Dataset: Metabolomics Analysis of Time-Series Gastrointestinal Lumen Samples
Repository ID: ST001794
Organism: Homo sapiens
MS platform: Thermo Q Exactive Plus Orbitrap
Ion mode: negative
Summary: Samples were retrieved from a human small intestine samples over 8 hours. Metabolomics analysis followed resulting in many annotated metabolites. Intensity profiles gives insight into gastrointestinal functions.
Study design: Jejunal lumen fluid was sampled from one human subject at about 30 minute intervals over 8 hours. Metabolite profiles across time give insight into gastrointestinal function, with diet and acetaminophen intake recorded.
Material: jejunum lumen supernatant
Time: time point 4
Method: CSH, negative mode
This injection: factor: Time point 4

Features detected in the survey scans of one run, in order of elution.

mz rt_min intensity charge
246.9799 2.32 1.7e5 -
213.0204 2.32 1.4e5 -
393.2832 2.32 1.3e5 -
358.9445 2.32 1.1e5 -
469.2638 2.32 1.7e5 1
209.9331 2.32 1.3e5 -
114.9346 2.32 9.9e4 -
118.9678 2.32 9.8e4 -
340.2534 2.33 2.8e5 -
354.2380 2.34 2.2e5 -
440.2816 2.34 1.9e5 -
356.2340 2.34 1.5e5 -
533.4530 2.35 5.1e5 1
587.5061 2.35 4.7e5 1
301.2371 2.35 3.1e5 -
413.2204 2.35 2.2e5 -
501.2406 2.35 2.2e5 -
315.1874 2.35 2.2e5 -
615.4561 2.35 1.8e5 -
295.2242 2.35 1.8e5 -
377.2269 2.35 1.5e5 -
405.2222 2.35 9.6e4 -
391.2720 2.35 7.4e4 -
313.1904 2.36 5.1e5 -
419.2376 2.36 4.4e5 -
269.2477 2.36 6.4e4 -
339.2135 2.36 1.6e5 -
157.0853 2.36 6.2e4 -
156.9957 2.37 1.8e5 -
293.2475 2.37 6.8e4 -
212.0501 2.39 1.7e5 -
194.9046 2.39 1.0e5 -
121.0278 2.39 6.1e4 -
213.1354 2.40 1.5e5 -
218.0051 2.40 1.1e5 -
136.9350 2.40 9.0e4 -
316.9223 2.40 8.7e4 -
374.8929 2.41 1.6e5 -
391.3020 2.41 6.1e4 -
455.3512 2.41 1.3e5 -
474.8520 2.41 9.4e4 -
447.2170 2.41 9.3e4 -
227.2004 2.42 9.9e4 -
370.8670 2.42 9.3e4 -
215.0808 2.42 8.1e4 -
142.9772 2.43 2.1e5 -
202.9859 2.43 1.6e5 -
159.9740 2.43 9.9e4 -
312.8968 2.43 8.4e4 -
478.9316 2.43 8.1e4 -
434.8593 2.44 1.0e5 -
144.9729 2.44 1.0e5 -
299.0048 2.44 9.9e4 -
414.8857 2.44 1.5e5 -
123.9003 2.44 8.6e4 -
141.9808 2.44 8.4e4 -
116.0237 2.44 8.1e4 -
116.9708 2.45 2.5e5 -
292.9446 2.45 1.8e5 -
418.9115 2.45 1.4e5 -
213.1325 2.45 1.4e5 -
268.9001 2.45 1.1e5 -
146.0230 2.45 1.0e5 -
142.9772 2.45 2.6e5 -
469.2639 2.45 2.1e5 -
212.0481 2.45 1.3e5 -
276.9416 2.45 1.1e5 -
201.0240 2.45 9.1e4 -
352.9275 2.46 9.4e4 -
240.8693 2.46 8.6e4 -
305.0220 2.47 9.9e4 -
265.1466 2.47 7.6e4 -
292.8902 2.47 2.9e5 -
396.9290 2.47 1.6e5 -
212.0993 2.47 1.1e5 -
409.2431 2.47 9.4e4 -
297.1519 2.47 7.8e4 -
215.0805 2.47 6.2e4 -
336.9085 2.48 1.1e5 -
175.9517 2.48 9.9e4 -
204.9691 2.48 7.6e4 -
310.9008 2.49 3.0e5 -
139.0053 2.49 2.5e5 -
297.9964 2.49 1.1e5 -
171.1012 2.49 1.1e5 -
233.9227 2.49 2.1e5 -
284.2664 2.49 1.4e5 -
336.9628 2.50 9.9e4 -
212.9262 2.51 2.7e5 -
358.9446 2.51 1.3e5 -
118.9679 2.51 1.2e5 -
389.2892 2.52 4.8e5 1
213.1350 2.52 1.4e5 -
365.2445 2.52 1.3e5 -
240.8692 2.52 9.0e4 -
364.8878 2.53 8.8e4 -
212.0386 2.53 8.7e4 -
218.0052 2.53 9.4e4 -
212.0548 2.54 3.3e5 -
464.3125 2.54 2.6e5 -
156.9419 2.54 2.5e5 -
212.1022 2.54 1.4e5 -
118.0281 2.54 1.0e5 -
211.2254 2.55 2.0e5 -
431.2368 2.56 1.7e5 -
403.2424 2.56 1.7e5 -
340.2089 2.56 7.5e4 -
156.9957 2.56 2.2e5 -
215.0085 2.56 1.6e5 -
215.0806 2.56 6.9e4 -
317.2236 2.57 3.2e5 -
341.2027 2.57 2.1e5 -
282.1669 2.57 2.1e5 -
282.5504 2.57 9.8e4 -
116.0237 2.57 8.4e4 -
425.2333 2.57 7.9e4 -
139.0215 2.57 6.0e4 -
327.2526 2.58 4.8e5 1
466.2971 2.58 4.1e5 -
365.2292 2.58 3.0e5 -
505.3732 2.58 2.6e5 -
439.2359 2.58 2.4e5 -
667.4872 2.58 2.3e5 -
345.2603 2.58 2.0e5 -
485.2455 2.58 1.1e5 -
141.0118 2.58 8.6e4 -
469.2128 2.58 7.6e4 -
347.2558 2.59 2.2e5 -
321.2397 2.59 2.2e5 -
279.9532 2.59 1.2e5 -
211.2256 2.59 1.9e5 -
232.9781 2.61 4.2e5 -
137.0258 2.61 3.2e5 -
212.0514 2.61 2.1e5 -
201.0241 2.61 1.2e5 -
141.0121 2.61 7.9e4 -
339.2314 2.62 2.3e5 -
213.0195 2.62 1.3e5 -
287.9102 2.62 1.0e5 -
276.9415 2.64 9.0e4 -
139.0053 2.65 2.9e5 -
328.9830 2.65 1.1e5 -
215.0810 2.65 1.0e5 -
123.9003 2.65 8.6e4 -
691.3960 2.65 4.1e5 1
292.8902 2.65 2.8e5 -
144.9730 2.65 1.3e5 -
655.4196 2.66 3.4e5 1
300.9109 2.66 9.8e4 -
474.8517 2.66 9.4e4 -
653.4040 2.66 8.0e4 -
389.2894 2.67 3.6e5 1
227.2005 2.67 1.1e5 -
142.0394 2.67 8.7e4 -
118.9678 2.68 1.0e5 -
316.9224 2.69 9.3e4 -
242.9843 2.69 9.2e4 -
209.9331 2.69 1.9e5 -
381.0077 2.69 8.4e4 -
135.0342 2.70 2.5e5 -
114.9346 2.70 1.1e5 -
297.9963 2.70 1.1e5 -
401.2891 2.71 2.7e5 -
394.2611 2.71 1.3e5 -
194.9047 2.71 9.0e4 -
213.0885 2.72 1.4e5 -
136.9350 2.72 9.1e4 -
116.9708 2.73 2.3e5 -
218.0051 2.73 1.2e5 -
303.2317 2.74 3.6e5 1
178.9436 2.74 9.3e4 -
215.0667 2.74 6.7e4 -
215.0801 2.77 6.1e4 -
547.3060 2.79 2.1e5 -
414.8857 2.79 1.6e5 -
212.1022 2.79 9.6e4 -
316.9223 2.79 8.9e4 -
214.1271 2.79 8.1e4 -
639.2672 2.79 4.0e5 1
212.0515 2.79 2.1e5 -
468.3005 2.79 2.0e5 -
116.3255 2.79 1.6e5 -
287.9103 2.79 1.3e5 -
227.2005 2.79 9.6e4 -
116.3279 2.79 6.8e4 -
212.0547 2.80 3.6e5 -
523.2610 2.80 1.3e5 -
141.0120 2.81 6.0e4 -
212.0924 2.82 4.0e5 -
358.9447 2.82 1.4e5 -
137.0258 2.83 3.6e5 -
211.2250 2.83 2.0e5 -
391.2614 2.84 2.2e5 -
470.2668 2.84 1.0e5 -
139.0053 2.84 2.9e5 -
352.9277 2.84 9.9e4 -
367.2311 2.84 7.1e4 -
351.2503 2.85 2.8e5 -
365.2349 2.85 1.7e5 -
332.2693 2.87 1.8e5 -
505.3338 2.87 1.1e5 -
310.9009 2.87 2.8e5 -
469.2097 2.87 8.1e4 -
172.9530 2.87 6.2e4 -
374.8930 2.88 2.0e5 -
137.0258 2.89 3.1e5 -
242.1748 2.89 3.3e5 -
234.9196 2.89 3.3e5 -
212.0470 2.90 1.9e5 -
137.0259 2.91 3.3e5 -
295.2629 2.91 2.9e5 -
239.0584 2.91 1.6e5 -
175.9517 2.91 9.9e4 -
434.8598 2.91 9.7e4 -
288.9076 2.92 3.5e5 -
136.9351 2.92 9.4e4 -
172.9520 2.92 5.9e4 -
139.0053 2.93 3.0e5 -
135.0342 2.93 2.2e5 -
328.9832 2.93 1.0e5 -
440.9472 2.93 9.9e4 -
116.0237 2.93 9.3e4 -
156.9794 2.93 8.1e4 -
379.2604 2.95 3.7e5 -
389.2892 2.95 2.1e5 -
381.2576 2.95 1.3e5 -
268.9003 2.95 1.0e5 -
605.4038 2.96 1.8e5 -
213.1356 2.96 1.4e5 -
300.9110 2.96 9.2e4 -
227.2004 2.96 8.7e4 -
116.9708 2.97 2.1e5 -
242.9843 2.97 1.1e5 -
114.9346 2.97 1.2e5 -
299.0049 2.97 1.2e5 -
139.0053 2.98 2.3e5 -
262.0199 2.98 1.9e5 -
447.2167 2.99 1.2e5 -
382.9135 2.99 1.0e5 -
496.8884 2.99 9.1e4 -
201.0240 2.99 8.7e4 -
314.9264 2.99 2.8e5 -
295.2630 2.99 2.7e5 -
292.9447 2.99 1.6e5 -
364.8878 2.99 1.1e5 -
233.9228 3.00 2.3e5 -
212.0472 3.00 1.6e5 -
121.0278 3.00 9.0e4 -
135.0341 3.01 1.8e5 -
445.2199 3.02 2.8e5 -
297.1519 3.02 5.9e4 -
157.1218 3.02 4.6e5 -
242.1749 3.02 4.0e5 -
118.0281 3.03 1.4e5 -
418.9116 3.03 1.2e5 -
474.8514 3.04 1.2e5 -
334.1053 3.04 1.0e5 -
139.0054 3.05 4.1e5 -
212.0924 3.05 3.7e5 -
386.2897 3.05 2.6e5 -
482.3313 3.05 1.2e5 -
293.1746 3.05 4.1e5 -
491.3575 3.05 3.3e5 -
449.3106 3.05 3.3e5 -
135.0341 3.05 2.5e5 -
396.9291 3.05 1.7e5 -
358.9447 3.05 1.5e5 -
336.9085 3.05 1.4e5 -
695.5612 3.05 1.2e5 -
441.2786 3.05 6.7e4 -
171.1011 3.06 1.3e5 -
381.2439 3.06 7.5e4 -
367.2559 3.06 6.5e4 -
370.2426 3.07 3.2e5 -
439.2818 3.07 2.6e5 -
369.2994 3.07 1.9e5 -
143.0696 3.07 5.8e4 -
311.1675 3.07 2.1e5 -
215.0807 3.07 9.9e4 -
232.9781 3.08 2.8e5 -
118.9678 3.08 6.4e4 -
334.1053 3.09 9.7e4 -
172.9607 3.09 5.8e4 -
220.0188 3.10 1.5e5 -
211.2252 3.10 2.6e5 -
213.1356 3.10 1.5e5 -
364.8876 3.10 1.1e5 -
445.2197 3.11 3.7e5 -
116.9708 3.11 2.0e5 -
227.2005 3.11 1.1e5 -
292.8902 3.12 2.7e5 -
284.9893 3.12 9.2e4 -
215.0032 3.12 3.8e5 -
461.2474 3.12 2.6e5 -
310.9009 3.12 2.5e5 -
137.0258 3.12 2.1e5 -
209.9331 3.12 1.3e5 -
923.5023 3.12 1.2e5 -
291.0066 3.12 6.2e4 -
233.9228 3.13 2.0e5 -
226.0895 3.13 1.1e5 -
434.8596 3.13 8.9e4 -
352.9279 3.13 5.9e4 -
288.9076 3.13 3.2e5 -
212.0516 3.13 2.9e5 -
446.2222 3.13 1.2e5 -
268.9003 3.14 1.3e5 -
441.2480 3.15 4.3e5 -
381.2272 3.15 2.7e5 -
370.8671 3.15 1.3e5 -
214.0646 3.15 1.1e5 -
236.9702 3.15 1.1e5 -
417.2039 3.15 2.8e5 1
447.2167 3.15 1.4e5 -
336.9628 3.15 1.2e5 -
212.0402 3.15 1.1e5 -
212.1026 3.15 1.1e5 -
287.9103 3.16 1.5e5 -
474.8515 3.16 6.0e4 -
211.0659 3.17 8.8e4 -
439.2819 3.17 3.1e5 -
137.0258 3.17 2.4e5 -
483.3259 3.17 1.8e5 -
708.5195 3.17 1.4e5 1
470.2664 3.17 1.4e5 -
409.2894 3.17 1.1e5 -
393.2824 3.18 2.4e5 -
325.1831 3.18 2.2e5 -
332.2691 3.18 2.0e5 -
197.0472 3.18 1.3e5 -
382.9136 3.18 1.1e5 -
449.3106 3.19 5.5e5 1
491.3574 3.19 5.4e5 1
433.3335 3.19 3.8e5 1
443.2997 3.19 3.6e5 -
171.1375 3.19 1.7e5 -
298.1288 3.19 1.2e5 -
293.1747 3.20 5.3e5 -
419.3180 3.20 3.4e5 1
433.2532 3.20 2.6e5 -
143.1061 3.20 2.3e5 -
500.3257 3.20 2.3e5 -
202.9860 3.20 1.9e5 -
215.0809 3.20 8.6e4 -
589.5153 3.20 3.8e5 -
256.2351 3.20 2.9e5 -
421.2973 3.20 2.1e5 -
344.1339 3.20 1.9e5 -
681.5657 3.20 1.8e5 -
687.5762 3.20 9.8e4 -
445.3522 3.20 9.2e4 -
316.1028 3.20 8.3e4 -
447.2685 3.21 5.4e5 1
383.2412 3.21 4.6e5 -
468.3131 3.21 3.0e5 -
393.2935 3.21 2.6e5 -
141.0120 3.21 1.2e5 -
508.3478 3.21 7.9e4 -
440.2843 3.21 7.3e4 -
469.2639 3.22 4.0e5 -
341.2213 3.22 3.9e5 -
370.2426 3.22 3.2e5 -
116.9268 3.22 1.8e5 -
482.3309 3.22 1.7e5 -
279.2317 3.22 1.7e5 -
343.2185 3.22 9.7e4 -
157.0853 3.22 7.3e4 -
265.1468 3.22 6.8e4 -
417.3207 3.22 4.5e5 -
441.2790 3.22 7.4e4 -
409.2430 3.23 1.6e5 -
215.0805 3.23 1.1e5 -
135.0342 3.24 2.2e5 -
212.0471 3.24 1.6e5 -
212.0515 3.25 2.5e5 -
447.2169 3.25 1.7e5 -
414.8857 3.25 1.3e5 -
344.9290 3.25 1.1e5 -
445.2198 3.25 3.6e5 -
784.5170 3.25 1.2e5 -
138.0180 3.25 5.8e4 -
115.9190 3.26 9.9e4 -
297.1519 3.26 9.5e4 -
760.5168 3.26 3.6e5 1
209.9332 3.27 1.5e5 -
139.0054 3.28 4.0e5 -
404.8956 3.28 1.0e5 -
201.0241 3.28 5.9e4 -
394.2615 3.29 1.7e5 -
135.0341 3.30 2.8e5 -
137.0258 3.30 2.1e5 -
734.5352 3.30 1.5e5 -
395.2739 3.30 1.1e5 -
710.5348 3.31 1.9e5 -
214.0645 3.31 1.2e5 -
210.9302 3.32 5.1e5 -
287.9103 3.32 1.6e5 -
470.2666 3.32 1.2e5 -
760.5170 3.34 4.0e5 1
446.2221 3.34 1.2e5 -
